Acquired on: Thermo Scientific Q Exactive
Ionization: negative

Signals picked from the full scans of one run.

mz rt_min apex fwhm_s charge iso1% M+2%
128.035 9.40 1.8e7 7 1 6 -
231.098 9.40 2.4e6 8 - - -
337.044 9.41 2.5e7 7 1 11 2
237.091 9.41 2.1e7 7 1 8 4
360.071 9.41 8.4e6 7 1 11 2
187.072 9.41 3.3e6 8 1 8 -
305.045 9.41 3.1e6 7 1 11 4
675.095 9.41 1.6e6 5 1 24 8
144.030 9.41 1.2e6 12 1 8 -
175.024 9.42 1.2e6 8 1 8 -
216.099 9.42 1.6e6 8 1 9 -
130.041 9.46 1.9e6 3 - - -
130.134 9.47 2.9e6 5 - - -
134.894 9.48 5.3e6 11 - - -
136.891 9.49 1.9e6 10 - - -
94.980 9.49 1.5e6 56 - - -
116.928 9.50 1.1e6 13 - - -
131.090 9.57 1.8e7 31 1 3 -
132.091 9.58 1.2e6 27 - - -
130.087 9.59 2.7e8 32 - - -
212.090 9.61 1.9e6 27 - - -
293.176 9.61 1.2e6 82 1 20 -
226.075 9.61 1.4e6 19 - - -
130.136 9.63 2.9e6 3 - - -
130.040 9.65 3.3e6 4 - - -
130.040 9.75 2.4e6 5 1 7 -
130.134 9.77 2.4e6 3 - - -
130.039 9.77 2.1e6 3 - - -
146.966 9.86 3.7e6 28 - - -
209.949 9.87 1.5e6 24 1 14 -
271.004 9.96 1.2e6 43 - - -
249.022 10.04 2.5e6 20 - - -
124.007 10.08 7.0e7 35 1 2 -
79.957 10.08 1.7e6 40 - - -
130.039 10.12 2.0e6 5 1 8 -
126.003 10.12 3.4e6 35 - - -
130.134 10.16 2.1e6 4 1 7 -
130.040 10.18 1.8e6 4 1 6 -
130.134 10.28 1.4e6 4 - - -
130.040 10.30 1.1e6 3 - - -
130.039 10.31 1.2e6 5 - - -
130.135 10.32 9.8e5 4 - - -
148.043 10.42 7.0e6 69 1 6 5
176.092 10.84 4.3e6 46 1 8 -
146.966 11.06 4.1e6 37 - - -
105.989 11.13 1.0e6 89 - - -
181.070 11.17 1.4e6 65 - - -
180.066 11.20 1.4e7 65 - - -
208.985 11.39 1.2e6 45 - - -
222.134 11.55 2.3e6 6 1 10 -
141.017 11.57 1.2e7 69 - - -
201.025 11.57 5.0e6 29 1 11 2
121.029 11.61 2.1e6 392 - - -
123.963 11.63 1.8e6 2 - - -
337.044 11.64 1.5e7 6 1 11 2
128.035 11.64 1.4e7 5 1 6 1
237.091 11.64 1.1e7 5 1 8 4
360.071 11.64 4.9e6 6 - - -
187.072 11.64 2.0e6 5 1 9 2
231.098 11.64 1.4e6 5 1 10 -
124.052 11.64 1.6e6 1 - - -
462.058 11.66 1.2e6 5 1 14 -
362.106 11.66 1.1e6 5 1 13 9
124.007 11.67 1.8e8 6 1 0 5
249.022 11.67 8.2e6 5 1 4 8
79.957 11.68 4.6e6 6 - - -
125.010 11.68 4.3e6 6 - - -
125.006 11.68 1.4e6 6 - - -
216.099 11.69 1.2e6 7 - - -
116.071 11.69 8.8e7 14 1 6 -
124.052 11.70 2.1e6 4 1 2 4
310.091 11.72 2.9e6 8 1 3 2
116.111 11.72 1.2e6 7 - - -
162.839 11.74 2.9e6 1 - - -
160.842 11.74 2.8e6 1 - - -
197.808 11.74 2.4e6 1 - - -
195.811 11.74 1.9e6 1 - - -
199.805 11.74 1.1e6 1 - - -
119.976 11.77 3.4e6 21 - - -
379.145 11.77 2.3e6 50 - - -
302.155 11.78 3.2e6 13 1 6 2
245.043 11.96 2.1e7 10 1 7 2
306.048 11.98 1.0e6 41 - - -
305.045 12.03 9.6e6 44 - - -
221.053 12.03 6.8e7 39 - - -
223.050 12.03 2.2e7 40 - - -
220.049 12.03 5.7e6 40 - - -
222.046 12.03 1.9e6 39 - - -
182.009 12.13 3.6e6 15 1 8 -
94.030 12.13 2.0e6 15 - - -
138.019 12.14 1.7e6 17 1 8 -
184.995 12.16 1.0e6 19 - - -
185.157 12.17 9.9e5 21 - - -
90.019 12.20 2.0e6 37 - - -
245.097 12.22 3.5e7 36 1 2 -
92.034 12.22 2.3e7 37 - - -
74.024 12.22 1.2e7 37 - - -
167.065 12.22 1.1e7 37 1 0 -
123.048 12.22 1.0e7 37 - - -
187.080 12.22 1.2e6 36 - - -
185.076 12.22 9.2e7 37 - - -
184.073 12.22 7.4e6 37 - - -
149.055 12.22 6.8e6 37 - - -
371.159 12.22 5.6e6 31 - - -
89.043 12.22 1.4e6 37 - - -
248.071 12.23 1.7e7 41 - - -
118.041 12.23 1.2e7 37 - - -
136.051 12.23 2.9e6 37 - - -
244.094 12.23 2.9e6 37 - - -
91.031 12.24 9.8e5 18 - - -
247.068 12.25 1.4e6 40 - - -
105.038 12.28 9.2e6 40 - - -
154.062 12.28 2.1e6 37 - - -
85.999 12.64 1.2e6 116 1 2 -
165.019 12.75 1.4e6 8 1 8 -
145.014 12.75 2.1e7 11 1 6 1
101.024 12.75 4.7e6 12 1 5 1
245.043 12.78 1.3e7 8 1 7 2
184.025 12.78 4.2e6 10 1 8 1
140.035 12.80 6.5e6 10 1 7 1
96.045 12.80 3.1e6 10 1 6 -
126.905 12.90 1.8e6 109 - - -
146.966 12.92 3.5e6 19 - - -
348.087 13.00 1.0e6 9 1 13 4
115.004 13.04 1.4e7 8 1 4 1
71.013 13.04 1.5e6 9 1 5 -
105.989 13.15 1.0e6 75 - - -
101.024 13.18 8.6e6 9 1 4 1
145.014 13.21 3.8e7 9 1 6 1
140.035 13.21 1.1e7 8 1 7 1
184.025 13.21 6.7e6 8 1 7 1
96.045 13.21 5.5e6 8 1 5 -
108.012 13.23 2.7e6 19 1 2 5
305.045 13.23 1.7e6 30 1 11 4
348.087 13.26 3.2e6 8 1 12 4
167.997 13.26 2.3e6 9 1 3 4
115.004 13.30 1.8e7 7 1 5 1
195.051 13.30 7.9e6 29 1 6 1
71.013 13.30 2.0e6 8 1 4 -
117.019 13.31 8.0e6 8 1 4 1
146.966 13.31 2.7e6 12 - - -
118.051 13.33 4.5e7 17 1 5 1
72.009 13.33 1.0e6 18 - - -
251.070 13.39 5.0e6 7 1 8 5
164.038 13.42 2.2e6 12 - - -
144.078 13.46 1.8e6 12 - - -
188.056 13.47 2.9e7 7 1 8 1
201.025 13.47 2.1e6 58 1 11 -
144.066 13.47 1.6e6 9 - - -
131.035 13.47 1.2e6 19 1 8 -
117.019 13.51 1.7e7 8 1 4 1
73.029 13.51 1.7e6 9 - - -
161.045 13.51 1.5e6 8 - - -
212.093 13.51 1.4e6 7 1 10 -
147.030 13.53 7.2e6 8 1 6 1
152.002 13.53 4.5e6 9 1 3 4
320.092 13.53 2.4e6 9 1 10 -
87.009 13.53 1.5e6 21 - - -
88.040 13.53 1.4e6 30 - - -
122.025 13.55 7.7e6 11 1 7 -
129.019 13.55 1.0e6 9 1 7 -
166.014 13.58 2.8e7 11 1 8 1
74.024 13.58 2.1e7 14 1 2 -
304.061 13.58 4.0e6 10 1 9 -
664.116 13.58 1.1e6 9 1 24 -
145.062 13.60 6.2e7 12 1 6 1
127.051 13.60 4.4e6 12 1 7 -
103.003 13.60 2.7e6 6 - - -
182.009 13.63 5.7e6 6 1 8 -
94.030 13.63 4.6e6 8 1 6 -
138.019 13.63 2.9e6 10 1 8 -
403.555 13.63 2.8e6 10 2 30 -
288.120 13.66 5.9e6 10 1 13 -
328.058 13.66 1.0e6 13 1 16 -
306.076 13.68 2.6e8 10 1 11 4
128.035 13.68 2.0e7 11 1 5 1
613.160 13.68 3.7e6 8 1 22 10
272.089 13.68 2.7e6 10 1 11 -
132.965 13.68 2.7e6 8 1 4 -
145.990 13.68 2.1e6 7 1 4 -
193.035 13.68 1.8e6 14 1 9 -
133.014 13.71 2.1e8 14 1 5 1
146.046 13.71 1.6e8 8 1 5 1
102.056 13.71 1.8e7 8 1 5 -
115.003 13.71 1.1e7 14 1 4 1
173.056 13.71 2.8e6 8 1 5 -
89.024 13.71 2.2e6 17 1 6 -
306.250 13.71 1.9e6 11 1 10 5
403.148 13.71 1.2e6 8 - - -
382.550 13.74 1.4e6 9 2 24 -
71.013 13.74 1.4e6 12 - - -
133.062 13.76 2.3e6 12 1 5 -
132.964 13.76 1.9e6 6 - - -
316.116 13.79 1.2e7 9 1 10 2
132.030 13.79 7.3e6 11 1 6 -
160.061 13.79 5.3e6 9 1 7 -
242.080 13.79 3.6e6 10 1 8 -
75.008 13.79 2.2e6 82 1 3 4
184.001 13.79 1.7e6 9 1 5 -
244.023 13.79 1.1e6 9 1 7 8
104.035 13.81 2.9e7 17 - - -
344.032 13.81 7.3e6 11 1 10 9
98.025 13.81 2.3e6 9 - - -
321.087 13.81 1.6e6 19 1 10 -
219.562 13.81 1.4e6 7 2 22 -
281.979 13.81 1.4e6 11 1 8 15
126.905 13.81 1.3e6 8 - - -
414.093 13.81 1.2e6 9 1 10 -
214.048 13.83 4.0e7 8 1 6 1
154.062 13.83 2.6e7 6 1 7 -
131.082 13.83 3.9e6 8 1 5 -
174.088 13.83 3.4e6 8 1 6 -
157.052 13.83 1.9e6 13 1 6 -
312.025 13.83 1.9e6 9 1 6 7
187.108 13.83 1.2e6 8 - - -
198.017 13.83 1.1e6 9 1 8 -
202.012 13.89 3.1e6 13 1 6 7
216.028 13.89 9.9e5 13 - - -
156.928 13.92 4.2e6 8 1 5 8
132.946 13.92 2.4e6 16 1 3 28
116.928 13.92 1.5e6 17 - - -
156.991 13.94 3.3e8 15 1 5 8
352.945 13.94 2.0e7 12 1 9 22
254.968 13.94 1.8e7 12 1 6 13
450.921 13.94 7.8e6 10 1 11 29
548.898 13.94 2.2e6 8 1 15 32
142.975 13.94 1.8e6 15 1 7 7
606.074 13.94 1.4e6 11 1 19 5
644.030 13.94 1.0e6 11 1 21 13
310.934 13.97 4.9e6 12 1 8 21
408.911 13.97 4.0e6 12 1 11 28
294.903 13.97 2.9e6 13 1 5 23
158.970 13.97 2.1e6 13 1 4 8
392.880 13.97 2.0e6 12 1 9 31
346.056 13.97 1.5e6 13 1 11 -
452.901 13.97 1.5e6 12 1 8 30
506.888 13.97 1.4e6 12 1 15 42
490.856 13.97 1.2e6 12 1 11 43
114.980 13.97 1.2e6 15 - - -
550.877 13.97 1.1e6 10 1 13 34
428.846 14.00 1.4e6 8 - - -
96.960 14.02 4.0e7 8 - - -
330.870 14.02 4.1e6 8 - - -
194.937 14.02 3.2e6 6 - - -
98.956 14.02 1.9e6 8 - - -
232.893 14.02 1.7e6 8 - - -
603.003 14.05 1.5e6 8 1 16 -
662.101 14.08 6.1e6 7 1 24 5
565.047 14.08 3.3e6 6 1 18 -
294.960 14.08 1.6e6 7 - - -
760.078 14.08 1.6e6 8 1 27 14
354.061 14.08 1.5e6 6 - - -
195.051 14.08 1.3e6 8 - - -
300.049 14.08 1.2e6 6 - - -
434.948 14.08 1.2e6 7 - - -
392.937 14.08 1.2e6 6 - - -
278.929 14.08 1.1e6 7 - - -
336.971 14.10 4.1e6 9 1 9 16
323.028 14.10 1.6e6 9 1 10 -
744.104 14.10 1.4e6 8 1 26 -
156.926 14.10 1.2e6 9 - - -
338.066 14.10 1.0e6 7 - - -
179.056 14.13 2.4e7 8 1 6 1
239.077 14.13 2.2e7 8 1 9 1
238.994 14.13 9.5e6 11 1 7 7
119.017 14.13 9.4e6 26 1 4 3
418.974 14.13 2.7e6 8 1 11 16
426.022 14.13 2.5e6 10 - - -
161.045 14.13 1.7e6 8 1 8 -
376.963 14.13 1.6e6 8 - - -
262.955 14.13 1.3e6 7 - - -
458.966 14.13 1.1e6 8 - - -
236.065 14.13 1.1e6 18 1 11 -
337.082 14.13 1.0e6 8 - - -
278.986 14.15 3.0e6 10 1 7 5
500.977 14.15 1.6e6 10 1 14 16
186.038 14.15 1.4e6 14 1 10 -
426.961 14.15 1.2e6 10 - - -
333.059 14.15 1.1e6 9 - - -
344.958 14.15 1.0e6 8 - - -
320.997 14.17 1.7e7 16 - - -
99.006 14.17 6.6e6 22 - - -
360.989 14.17 4.1e6 10 1 8 -
246.981 14.19 2.0e6 12 1 8 -
116.928 14.19 1.5e6 19 - - -
508.964 14.19 1.4e6 9 1 14 -
582.979 14.19 1.2e6 10 - - -
448.004 14.19 1.2e6 11 - - -
322.994 14.19 1.1e6 13 - - -
403.000 14.21 1.7e7 23 1 11 6
485.003 14.21 1.1e7 32 1 13 7
442.992 14.21 2.3e6 11 1 14 -
328.984 14.21 2.0e6 11 - - -
672.970 14.21 1.8e6 8 - - -
590.967 14.21 1.6e6 9 1 21 4
118.969 14.21 1.4e6 39 - - -
524.995 14.21 1.3e6 9 1 17 -
78.959 14.21 9.8e5 4 - - -
567.006 14.23 6.8e6 32 1 16 7
116.972 14.23 3.9e6 19 - - -
649.009 14.23 3.9e6 43 1 18 13
322.000 14.23 1.5e6 13 - - -
754.974 14.23 1.1e6 9 1 18 -
836.977 14.23 9.8e5 7 - - -
263.012 14.24 1.1e7 73 1 8 2
181.009 14.24 9.1e6 81 1 5 -
305.188 14.30 1.2e6 20 - - -
223.123 14.30 1.0e6 23 - - -
141.070 14.35 1.1e7 26 - - -
677.090 14.35 2.7e6 9 1 24 11
655.108 14.35 2.6e6 9 1 29 -
633.126 14.35 2.5e6 9 1 24 11
611.144 14.35 2.1e6 8 1 22 -
462.937 14.35 2.0e6 18 - - -
759.093 14.35 2.0e6 9 1 28 -
327.050 14.35 1.7e6 8 2 29 -
368.052 14.35 1.2e6 9 2 37 -
194.946 14.35 1.1e6 13 - - -
841.096 14.35 1.1e6 9 - - -
298.931 14.37 4.4e6 15 - - -
305.068 14.37 2.8e6 9 2 21 -
527.970 14.37 2.4e6 12 - - -
549.951 14.37 2.3e6 11 - - -
316.059 14.37 1.7e6 9 - - -
439.022 14.37 1.2e6 9 2 34 -
260.892 14.37 1.2e6 12 - - -
505.987 14.37 1.2e6 11 1 35 -
398.021 14.37 1.0e6 9 2 43 -
480.023 14.37 9.7e5 8 - - -
96.969 14.39 4.9e7 17 - - -
282.957 14.39 3.6e7 20 1 5 2
178.972 14.39 3.6e7 18 1 3 1
78.959 14.39 1.7e7 17 - - -
200.954 14.39 4.7e6 20 - - -
380.934 14.39 3.6e6 16 - - -
588.904 14.39 2.4e6 15 - - -
402.916 14.39 2.2e6 12 - - -
216.928 14.39 2.1e6 15 - - -
342.895 14.39 2.1e6 12 - - -
631.955 14.39 2.1e6 9 - - -
424.898 14.39 1.9e6 13 - - -
320.913 14.39 1.8e6 13 - - -
484.919 14.39 1.7e6 15 - - -
468.946 14.39 1.6e6 20 - - -
713.958 14.39 1.1e6 12 - - -
364.960 14.42 2.8e7 20 1 7 -
446.963 14.42 1.8e7 21 1 9 -
692.973 14.42 4.5e6 23 1 15 -
714.954 14.42 4.2e6 21 - - -
632.952 14.42 3.1e6 23 - - -
550.949 14.42 2.3e6 17 - - -
670.907 14.42 2.0e6 13 1 16 -
506.901 14.42 2.0e6 15 - - -
222.916 14.42 1.7e6 7 - - -
539.957 14.42 1.6e6 11 - - -
580.959 14.42 1.6e6 9 2 36 -
752.911 14.42 1.3e6 13 1 11 -
566.922 14.42 1.2e6 15 - - -
260.975 14.44 2.3e7 18 1 4 -
528.966 14.44 1.2e7 21 1 12 5
610.970 14.44 7.5e6 23 1 13 4
342.979 14.44 5.4e6 20 1 6 -
796.960 14.44 3.3e6 21 1 24 -
544.940 14.44 1.5e6 20 - - -
242.965 14.44 1.3e6 18 - - -
621.960 14.44 1.2e6 12 - - -
498.956 14.44 1.2e6 12 - - -
626.944 14.44 1.0e6 21 1 13 -
141.017 14.46 1.1e9 69 1 5 -
127.001 14.46 4.2e6 70 - - -
304.852 14.46 2.7e6 20 - - -
878.962 14.46 2.3e6 27 1 30 -
222.912 14.46 2.3e6 8 - - -
774.975 14.46 1.7e6 23 1 22 -
685.975 14.46 1.5e6 24 2 45 -
291.007 14.48 1.5e6 61 - - -
373.010 14.48 1.4e6 60 - - -
386.781 14.51 1.8e6 17 - - -
673.995 14.51 1.4e6 41 - - -
591.991 14.51 9.7e5 25 - - -
960.965 14.55 1.3e6 25 1 26 -
726.977 14.55 1.3e6 19 2 44 -
603.972 14.55 1.3e6 21 - - -
731.012 14.57 2.5e6 47 1 25 13
644.974 14.57 1.5e6 21 - - -
797.001 14.57 1.2e6 35 - - -
305.197 14.59 2.1e6 19 1 8 -
387.274 14.59 1.5e6 19 - - -
141.070 14.61 1.4e7 24 - - -
304.847 14.61 1.4e6 7 - - -
813.015 14.61 1.3e6 46 - - -
838.083 14.61 1.2e6 9 1 36 -
242.080 14.64 6.2e6 11 1 8 -
428.067 14.64 6.0e6 11 1 14 -
510.070 14.64 4.3e6 11 1 16 -
406.085 14.64 3.4e6 12 1 14 -
168.043 14.64 3.4e6 11 - - -
592.073 14.64 3.3e6 12 1 18 -
674.077 14.64 2.4e6 11 1 24 -
324.083 14.64 2.3e6 11 - - -
